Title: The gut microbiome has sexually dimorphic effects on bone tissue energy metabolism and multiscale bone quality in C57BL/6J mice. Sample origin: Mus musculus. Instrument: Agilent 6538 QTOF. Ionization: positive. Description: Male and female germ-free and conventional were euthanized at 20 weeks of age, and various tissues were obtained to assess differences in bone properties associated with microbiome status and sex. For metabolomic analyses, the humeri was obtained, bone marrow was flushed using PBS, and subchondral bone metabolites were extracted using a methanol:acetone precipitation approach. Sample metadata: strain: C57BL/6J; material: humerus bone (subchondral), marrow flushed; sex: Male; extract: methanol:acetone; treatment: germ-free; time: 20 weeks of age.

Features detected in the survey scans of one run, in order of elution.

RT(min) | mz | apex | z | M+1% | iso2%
20.92 | 115.975 | 3.1e3 | - | - | -
20.92 | 156.957 | 1.5e3 | - | - | -
20.92 | 226.901 | 1.0e3 | - | - | -
20.94 | 126.124 | 1.7e3 | - | - | -
20.94 | 139.002 | 1.6e3 | - | - | -
20.94 | 246.857 | 1.5e3 | - | - | -
20.96 | 116.928 | 3.8e3 | - | - | -
20.96 | 108.957 | 3.6e3 | - | - | -
20.96 | 118.907 | 2.6e3 | - | - | -
20.96 | 110.067 | 1.7e3 | - | - | -
20.96 | 176.986 | 1.7e3 | - | - | -
21.01 | 110.941 | 3.3e3 | - | - | -
21.01 | 301.134 | 2.3e3 | - | - | -
21.01 | 414.266 | 1.2e3 | - | - | -
21.03 | 220.932 | 1.6e3 | - | - | -
21.05 | 123.966 | 4.6e3 | - | - | -
21.05 | 161.981 | 2.0e3 | - | - | -
21.05 | 149.905 | 1.9e3 | - | - | -
21.05 | 215.124 | 1.4e3 | - | - | -
21.08 | 130.998 | 4.3e3 | - | - | -
21.08 | 1243.959 | 2.6e3 | - | - | -
21.08 | 132.936 | 1.4e3 | - | - | -
21.08 | 173.076 | 1.1e3 | - | - | -
21.10 | 114.955 | 3.5e3 | - | - | -
21.10 | 100.074 | 1.9e3 | - | - | -
21.10 | 193.972 | 1.7e3 | - | - | -
21.10 | 277.210 | 1.4e3 | - | - | -
21.10 | 114.088 | 1.2e3 | - | - | -
21.10 | 148.906 | 1.1e3 | - | - | -
21.12 | 102.053 | 3.4e3 | - | - | -
21.12 | 158.976 | 3.0e3 | - | - | -
21.12 | 102.951 | 1.7e3 | - | - | -
21.12 | 267.119 | 1.3e3 | - | - | -
21.12 | 142.945 | 1.2e3 | - | - | -
21.12 | 191.938 | 1.2e3 | - | - | -
21.12 | 123.077 | 1.2e3 | - | - | -
21.15 | 146.077 | 1.7e3 | - | - | -
21.15 | 153.000 | 1.4e3 | - | - | -
21.15 | 172.093 | 1.2e3 | - | - | -
21.17 | 140.915 | 1.1e3 | - | - | -
21.19 | 231.905 | 1.4e3 | - | - | -
21.21 | 425.210 | 1.9e3 | - | - | -
21.21 | 149.021 | 1.2e3 | - | - | -
21.21 | 143.995 | 1.2e3 | - | - | -
21.24 | 126.961 | 1.5e3 | - | - | -
21.24 | 269.129 | 9.7e2 | - | - | -
21.26 | 193.991 | 2.4e3 | - | - | -
21.28 | 174.143 | 2.9e3 | - | - | -
21.28 | 381.291 | 1.9e3 | - | - | -
21.28 | 295.188 | 1.4e3 | - | - | -
21.28 | 321.236 | 1.1e3 | - | - | -
21.30 | 130.982 | 2.3e3 | - | - | -
21.30 | 323.221 | 1.2e3 | - | - | -
21.33 | 215.119 | 1.7e3 | - | - | -
21.33 | 124.036 | 1.3e3 | - | - | -
21.33 | 291.187 | 1.3e3 | - | - | -
21.33 | 126.997 | 1.1e3 | - | - | -
21.35 | 285.276 | 3.9e3 | - | - | -
21.35 | 110.941 | 2.1e3 | - | - | -
21.35 | 250.174 | 1.2e3 | - | - | -
21.37 | 110.056 | 2.0e3 | - | - | -
21.37 | 160.982 | 1.8e3 | - | - | -
21.37 | 110.067 | 1.7e3 | - | - | -
21.37 | 267.113 | 1.7e3 | - | - | -
21.37 | 218.103 | 1.2e3 | - | - | -
21.37 | 126.066 | 1.1e3 | - | - | -
21.37 | 267.261 | 1.1e3 | - | - | -
21.40 | 126.957 | 1.5e3 | - | - | -
21.42 | 161.977 | 1.6e3 | - | - | -
21.42 | 288.918 | 1.5e3 | - | - | -
21.44 | 173.076 | 1.4e3 | - | - | -
21.46 | 123.962 | 2.2e3 | - | - | -
21.46 | 354.263 | 9.6e2 | - | - | -
21.46 | 262.918 | 8.7e2 | - | - | -
21.49 | 257.242 | 4.9e3 | - | - | -
21.49 | 269.135 | 1.3e3 | - | - | -
21.49 | 328.860 | 1.1e3 | - | - | -
21.51 | 248.893 | 1.4e3 | - | - | -
21.51 | 297.158 | 1.2e3 | - | - | -
21.55 | 126.062 | 1.4e3 | - | - | -
21.55 | 239.234 | 1.2e3 | - | - | -
21.60 | 120.964 | 9.5e2 | - | - | -
21.64 | 100.956 | 6.4e3 | - | - | -
21.64 | 215.124 | 2.0e3 | - | - | -
21.64 | 158.070 | 9.2e2 | - | - | -
21.67 | 331.204 | 9.9e2 | - | - | -
21.67 | 220.932 | 8.7e2 | - | - | -
21.67 | 325.231 | 8.2e2 | - | - | -
21.69 | 120.078 | 9.6e2 | - | - | -
21.69 | 115.960 | 9.4e2 | - | - | -
21.69 | 441.294 | 9.1e2 | - | - | -
21.71 | 126.997 | 1.2e3 | - | - | -
21.74 | 249.904 | 9.0e2 | - | - | -
21.74 | 563.787 | 7.0e2 | - | - | -
21.76 | 259.108 | 1.3e3 | - | - | -
21.76 | 355.279 | 8.6e2 | - | - | -
21.76 | 383.201 | 7.5e2 | - | - | -
21.78 | 126.957 | 2.0e3 | - | - | -
21.83 | 200.950 | 1.4e3 | - | - | -
21.83 | 349.176 | 7.9e2 | - | - | -
21.83 | 273.160 | 7.6e2 | - | - | -
21.87 | 369.345 | 8.9e2 | - | - | -
21.89 | 162.123 | 2.0e3 | - | - | -
21.92 | 226.152 | 1.1e3 | - | - | -
21.94 | 225.875 | 1.5e3 | - | - | -
21.94 | 132.099 | 1.4e3 | - | - | -
21.96 | 123.139 | 2.5e3 | - | - | -
21.99 | 252.893 | 1.3e3 | - | - | -
21.99 | 107.070 | 1.1e3 | - | - | -
22.01 | 420.853 | 3.7e3 | - | - | -
22.01 | 334.879 | 2.4e3 | - | - | -
22.01 | 249.904 | 2.1e3 | - | - | -
22.01 | 706.718 | 1.5e3 | - | - | -
22.03 | 335.872 | 4.2e3 | - | - | -
22.03 | 478.807 | 2.9e3 | - | - | -
22.03 | 538.769 | 1.8e3 | - | - | -
22.03 | 536.769 | 1.6e3 | - | - | -
22.05 | 277.917 | 4.3e3 | - | - | -
22.05 | 393.833 | 2.7e3 | - | - | -
22.05 | 563.787 | 2.3e3 | - | - | -
22.05 | 395.830 | 2.0e3 | - | - | -
22.05 | 447.872 | 2.0e3 | - | - | -
22.05 | 337.870 | 1.7e3 | - | - | -
22.05 | 283.833 | 1.6e3 | - | - | -
22.05 | 621.746 | 1.6e3 | - | - | -
22.05 | 735.736 | 1.5e3 | - | - | -
22.05 | 419.855 | 1.3e3 | - | - | -
22.05 | 507.825 | 1.2e3 | - | - | -
22.08 | 250.900 | 4.8e3 | - | - | -
22.08 | 192.941 | 4.8e3 | - | - | -
22.08 | 310.855 | 3.4e3 | - | - | -
22.08 | 505.829 | 2.9e3 | - | - | -
22.08 | 478.815 | 2.4e3 | - | - | -
22.08 | 590.809 | 2.3e3 | - | - | -
22.08 | 281.839 | 1.6e3 | - | - | -
22.08 | 623.742 | 1.6e3 | - | - | -
22.08 | 480.811 | 1.6e3 | - | - | -
22.08 | 565.788 | 1.6e3 | - | - | -
22.08 | 453.786 | 1.5e3 | - | - | -
22.10 | 362.897 | 4.8e3 | - | - | -
22.10 | 335.879 | 4.7e3 | - | - | -
22.10 | 308.859 | 4.6e3 | - | - | -
22.10 | 705.573 | 2.3e3 | - | - | -
22.10 | 297.164 | 1.8e3 | - | - | -
22.10 | 331.204 | 1.3e3 | - | - | -
22.10 | 1221.979 | 1.2e3 | - | - | -
22.12 | 175.122 | 2.1e3 | - | - | -
22.12 | 289.161 | 1.2e3 | - | - | -
22.14 | 124.590 | 1.9e3 | - | - | -
22.17 | 165.922 | 3.3e3 | - | - | -
22.17 | 158.070 | 2.4e3 | - | - | -
22.17 | 124.567 | 2.2e3 | - | - | -
22.17 | 260.925 | 2.1e3 | - | - | -
22.17 | 259.114 | 2.1e3 | - | - | -
22.17 | 133.072 | 1.9e3 | - | - | -
22.17 | 124.602 | 1.9e3 | - | - | -
22.17 | 124.629 | 1.7e3 | - | - | -
22.19 | 124.493 | 2.6e3 | - | - | -
22.19 | 124.485 | 2.5e3 | - | - | -
22.19 | 124.644 | 1.8e3 | - | - | -
22.19 | 318.884 | 1.7e3 | - | - | -
22.19 | 124.668 | 1.6e3 | - | - | -
22.21 | 124.396 | 4.2e3 | - | - | -
22.21 | 215.124 | 3.2e3 | - | - | -
22.21 | 124.547 | 2.3e3 | - | - | -
22.21 | 338.337 | 2.2e3 | - | - | -
22.21 | 269.860 | 1.8e3 | - | - | -
22.21 | 189.134 | 1.5e3 | - | - | -
22.21 | 124.664 | 1.5e3 | - | - | -
22.24 | 174.143 | 4.2e3 | - | - | -
22.24 | 175.118 | 2.8e3 | - | - | -
22.24 | 349.182 | 1.8e3 | - | - | -
22.26 | 161.106 | 2.9e3 | - | - | -
22.28 | 226.152 | 4.0e3 | - | - | -
22.28 | 233.911 | 3.0e3 | - | - | -
22.28 | 167.134 | 2.9e3 | - | - | -
22.28 | 289.155 | 2.3e3 | - | - | -
22.33 | 148.089 | 2.8e3 | - | - | -
22.33 | 233.906 | 2.6e3 | - | - | -
22.33 | 319.145 | 1.9e3 | - | - | -
22.33 | 590.835 | 1.4e3 | - | - | -
22.35 | 438.194 | 3.2e3 | - | - | -
22.35 | 262.129 | 2.8e3 | - | - | -
22.35 | 213.144 | 2.8e3 | - | - | -
22.35 | 215.083 | 2.6e3 | - | - | -
22.35 | 453.164 | 2.5e3 | - | - | -
22.35 | 172.089 | 2.0e3 | - | - | -
22.35 | 399.305 | 1.4e3 | - | - | -
22.37 | 505.852 | 2.5e3 | - | - | -
22.37 | 208.886 | 2.2e3 | - | - | -
22.37 | 245.133 | 2.2e3 | - | - | -
22.37 | 282.277 | 1.9e3 | - | - | -
22.39 | 175.030 | 2.8e3 | - | - | -
22.39 | 231.058 | 2.4e3 | - | - | -
22.39 | 369.880 | 2.0e3 | - | - | -
22.42 | 291.116 | 2.1e3 | - | - | -
22.42 | 332.325 | 2.0e3 | - | - | -
22.46 | 146.978 | 3.1e3 | - | - | -
22.46 | 206.890 | 2.7e3 | - | - | -
22.46 | 311.923 | 2.6e3 | - | - | -
22.46 | 215.139 | 2.0e3 | - | - | -
22.46 | 301.895 | 1.9e3 | - | - | -
22.48 | 379.913 | 2.8e3 | - | - | -
22.48 | 124.346 | 2.7e3 | - | - | -
22.48 | 175.952 | 2.3e3 | - | - | -
22.48 | 273.160 | 2.3e3 | - | - | -
22.51 | 215.119 | 3.3e3 | - | - | -
22.51 | 252.871 | 2.1e3 | - | - | -
22.53 | 124.315 | 2.4e3 | - | - | -
22.53 | 259.114 | 2.3e3 | - | - | -
22.53 | 651.855 | 1.7e3 | - | - | -
22.55 | 349.176 | 2.7e3 | - | - | -
22.55 | 641.833 | 2.5e3 | - | - | -
22.58 | 540.887 | 4.9e3 | - | - | -
22.58 | 289.119 | 4.0e3 | - | - | -
22.58 | 583.873 | 3.1e3 | - | - | -
22.58 | 133.956 | 2.8e3 | - | - | -
22.58 | 124.253 | 2.7e3 | - | - | -
22.58 | 625.854 | 2.6e3 | - | - | -
22.58 | 124.369 | 1.8e3 | - | - | -
22.60 | 550.620 | 5.1e3 | - | - | -
22.60 | 268.257 | 2.0e3 | - | - | -
22.60 | 614.810 | 1.9e3 | - | - | -
22.62 | 124.222 | 2.5e3 | - | - | -
22.62 | 573.840 | 2.5e3 | - | - | -
22.62 | 522.594 | 2.4e3 | - | - | -
22.62 | 254.244 | 2.3e3 | - | - | -
22.62 | 777.808 | 2.2e3 | - | - | -
22.64 | 447.894 | 4.2e3 | - | - | -
22.67 | 285.329 | 3.9e3 | - | - | -
22.67 | 437.867 | 2.8e3 | - | - | -
22.67 | 295.087 | 2.3e3 | - | - | -
22.69 | 625.863 | 2.9e3 | - | - | -
22.69 | 551.624 | 2.6e3 | - | - | -
22.71 | 709.819 | 3.1e3 | - | - | -
22.73 | 447.901 | 4.6e3 | - | - | -
22.73 | 845.788 | 2.6e3 | - | - | -
22.76 | 120.983 | 4.9e3 | - | - | -
22.76 | 124.241 | 2.0e3 | - | - | -
22.78 | 162.996 | 3.5e3 | - | - | -
22.78 | 777.799 | 2.6e3 | - | - | -
22.78 | 558.852 | 2.3e3 | - | - | -
22.78 | 259.108 | 2.2e3 | - | - | -
22.80 | 651.855 | 3.4e3 | - | - | -
22.80 | 295.147 | 3.2e3 | - | - | -
22.80 | 614.810 | 3.0e3 | - | - | -
22.80 | 855.815 | 2.2e3 | - | - | -
22.83 | 515.882 | 3.2e3 | - | - | -
22.83 | 368.423 | 2.5e3 | - | - | -
22.83 | 298.022 | 2.3e3 | - | - | -
22.83 | 913.778 | 2.1e3 | - | - | -
22.85 | 777.808 | 2.6e3 | - | - | -
22.85 | 331.204 | 2.3e3 | - | - | -
22.87 | 103.127 | 4.2e3 | - | - | -
22.89 | 123.135 | 7.2e3 | - | - | -
22.89 | 598.842 | 4.5e3 | - | - | -
22.89 | 161.013 | 2.0e3 | - | - | -
22.92 | 693.843 | 2.9e3 | - | - | -
22.92 | 734.812 | 2.7e3 | - | - | -
22.94 | 530.855 | 3.0e3 | - | - | -
22.94 | 1042.792 | 2.4e3 | - | - | -
22.96 | 954.745 | 2.2e3 | - | - | -
22.96 | 830.796 | 2.1e3 | - | - | -
22.98 | 490.861 | 2.3e3 | - | - | -
22.98 | 718.845 | 2.1e3 | - | - | -
22.98 | 124.222 | 1.8e3 | - | - | -
23.03 | 818.770 | 2.3e3 | - | - | -
23.05 | 128.140 | 2.2e3 | - | - | -
23.08 | 422.875 | 3.9e3 | - | - | -
23.08 | 546.823 | 2.4e3 | - | - | -
23.08 | 886.760 | 2.2e3 | - | - | -
23.10 | 490.868 | 2.4e3 | - | - | -
23.14 | 666.831 | 2.6e3 | - | - | -
23.14 | 750.783 | 2.6e3 | - | - | -
23.17 | 349.176 | 2.3e3 | - | - | -
23.19 | 289.155 | 2.4e3 | - | - | -
23.21 | 162.992 | 3.3e3 | - | - | -
23.21 | 295.147 | 2.7e3 | - | - | -
23.21 | 705.573 | 2.4e3 | - | - | -
23.21 | 991.790 | 1.8e3 | - | - | -
23.23 | 624.837 | 7.2e3 | - | - | -
23.23 | 404.912 | 7.1e3 | - | - | -
23.23 | 802.797 | 2.5e3 | - | - | -
23.26 | 786.826 | 2.4e3 | - | - | -
23.26 | 693.843 | 1.9e3 | - | - | -
23.28 | 284.907 | 3.2e3 | - | - | -
23.28 | 295.087 | 2.9e3 | - | - | -
23.28 | 447.894 | 2.9e3 | - | - | -
23.32 | 146.978 | 3.1e3 | - | - | -
23.37 | 744.839 | 6.4e3 | - | - | -
23.37 | 719.843 | 2.9e3 | - | - | -
23.39 | 880.818 | 3.8e3 | - | - | -
23.39 | 558.852 | 2.8e3 | - | - | -
23.39 | 1236.720 | 2.4e3 | - | - | -
23.39 | 734.812 | 2.3e3 | - | - | -
23.39 | 966.776 | 1.9e3 | - | - | -
23.42 | 488.867 | 7.1e3 | - | - | -
23.42 | 948.804 | 3.2e3 | - | - | -
23.42 | 1084.781 | 2.0e3 | - | - | -
23.44 | 694.824 | 4.0e3 | - | - | -
23.44 | 298.965 | 2.9e3 | - | - | -
23.44 | 830.806 | 2.5e3 | - | - | -
23.46 | 938.771 | 2.8e3 | - | - | -
23.46 | 854.816 | 2.6e3 | - | - | -
23.46 | 227.037 | 2.4e3 | - | - | -
23.46 | 991.794 | 2.3e3 | - | - | -
23.48 | 744.848 | 6.1e3 | - | - | -
23.48 | 1074.741 | 2.4e3 | - | - | -
23.51 | 404.912 | 7.2e3 | - | - | -
23.51 | 964.773 | 4.5e3 | - | - | -
23.51 | 812.830 | 3.7e3 | - | - | -
23.51 | 923.804 | 2.7e3 | - | - | -
23.51 | 1016.790 | 2.6e3 | - | - | -
23.51 | 1006.760 | 2.4e3 | - | - | -
23.51 | 750.783 | 1.9e3 | - | - | -
23.53 | 828.802 | 6.9e3 | - | - | -
23.53 | 896.788 | 5.8e3 | - | - | -
23.53 | 490.861 | 2.9e3 | - | - | -
23.55 | 1110.776 | 5.5e3 | - | - | -
23.55 | 830.796 | 3.1e3 | - | - | -
23.55 | 870.784 | 3.1e3 | - | - | -
23.55 | 1168.735 | 2.9e3 | - | - | -
23.57 | 1032.762 | 4.4e3 | - | - | -
23.57 | 626.838 | 3.5e3 | - | - | -
23.57 | 192.155 | 3.1e3 | - | - | -
23.57 | 124.183 | 1.8e3 | - | - | -
23.60 | 855.819 | 3.2e3 | - | - | -
23.60 | 1314.734 | 2.4e3 | - | - | -
23.62 | 1042.790 | 6.2e3 | - | - | -
23.62 | 1246.749 | 3.0e3 | - | - | -
23.62 | 787.831 | 2.9e3 | - | - | -
23.62 | 898.783 | 2.5e3 | - | - | -
23.64 | 1100.747 | 3.8e3 | - | - | -
23.67 | 703.855 | 2.4e3 | - | - | -
23.67 | 786.826 | 2.3e3 | - | - | -
23.69 | 447.901 | 3.0e3 | - | - | -
23.69 | 215.119 | 2.9e3 | - | - | -
23.71 | 431.913 | 3.0e3 | - | - | -
23.71 | 922.801 | 1.9e3 | - | - | -
23.73 | 762.809 | 3.1e3 | - | - | -
23.78 | 666.822 | 2.6e3 | - | - | -
23.78 | 635.874 | 2.1e3 | - | - | -
23.78 | 802.788 | 1.9e3 | - | - | -
23.80 | 133.956 | 2.7e3 | - | - | -
23.82 | 231.058 | 2.3e3 | - | - | -
23.85 | 447.894 | 2.4e3 | - | - | -
23.85 | 651.855 | 2.0e3 | - | - | -
23.85 | 104.012 | 1.8e3 | - | - | -
23.89 | 169.168 | 2.1e3 | - | - | -
23.91 | 227.158 | 2.9e3 | - | - | -
23.91 | 289.155 | 2.2e3 | - | - | -
23.94 | 116.102 | 2.9e3 | - | - | -
23.94 | 666.822 | 2.1e3 | - | - | -
23.96 | 319.145 | 2.2e3 | - | - | -
23.98 | 166.128 | 5.3e3 | - | - | -
24.01 | 111.088 | 2.3e3 | - | - | -
24.05 | 540.878 | 6.1e3 | - | - | -
24.07 | 431.913 | 2.1e3 | - | - | -
24.07 | 1236.722 | 1.8e3 | - | - | -
24.10 | 227.027 | 2.4e3 | - | - | -
24.10 | 651.864 | 2.4e3 | - | - | -
24.10 | 771.845 | 2.1e3 | - | - | -
24.12 | 298.965 | 3.6e3 | - | - | -
24.12 | 161.013 | 2.3e3 | - | - | -
24.12 | 515.882 | 2.1e3 | - | - | -
24.14 | 231.053 | 3.3e3 | - | - | -
24.14 | 104.133 | 2.0e3 | - | - | -
24.16 | 404.912 | 4.2e3 | - | - | -
24.16 | 146.978 | 2.6e3 | - | - | -
24.16 | 282.277 | 1.8e3 | - | - | -
24.19 | 284.907 | 2.2e3 | - | - | -
24.19 | 289.155 | 2.1e3 | - | - | -
24.21 | 126.973 | 3.0e3 | - | - | -
24.21 | 447.894 | 2.7e3 | - | - | -
24.23 | 166.133 | 3.7e3 | - | - | -
24.23 | 106.955 | 2.4e3 | - | - | -
24.26 | 217.041 | 2.5e3 | - | - | -
24.32 | 126.969 | 2.6e3 | - | - | -
24.37 | 431.060 | 1.6e3 | - | - | -
24.39 | 104.133 | 1.9e3 | - | - | -
24.39 | 102.267 | 1.7e3 | - | - | -
24.41 | 213.007 | 2.2e3 | - | - | -
24.41 | 102.222 | 1.8e3 | - | - | -
24.44 | 389.243 | 2.2e3 | - | - | -
24.44 | 515.882 | 1.6e3 | - | - | -
24.44 | 923.802 | 1.6e3 | - | - | -
24.44 | 694.824 | 1.5e3 | - | - | -
24.46 | 231.058 | 3.5e3 | - | - | -
24.48 | 166.133 | 3.2e3 | - | - | -
24.48 | 102.215 | 2.3e3 | - | - | -
24.48 | 104.016 | 1.4e3 | - | - | -
24.51 | 166.128 | 2.9e3 | - | - | -
24.53 | 298.965 | 3.6e3 | - | - | -
24.57 | 161.018 | 2.4e3 | - | - | -
24.57 | 422.875 | 1.7e3 | - | - | -
24.60 | 787.831 | 2.0e3 | - | - | -
24.62 | 102.246 | 1.7e3 | - | - | -
24.64 | 855.821 | 1.9e3 | - | - | -
24.66 | 102.264 | 1.9e3 | - | - | -
24.66 | 102.257 | 1.7e3 | - | - | -
24.82 | 719.843 | 1.9e3 | - | - | -
24.85 | 284.326 | 1.7e3 | - | - | -
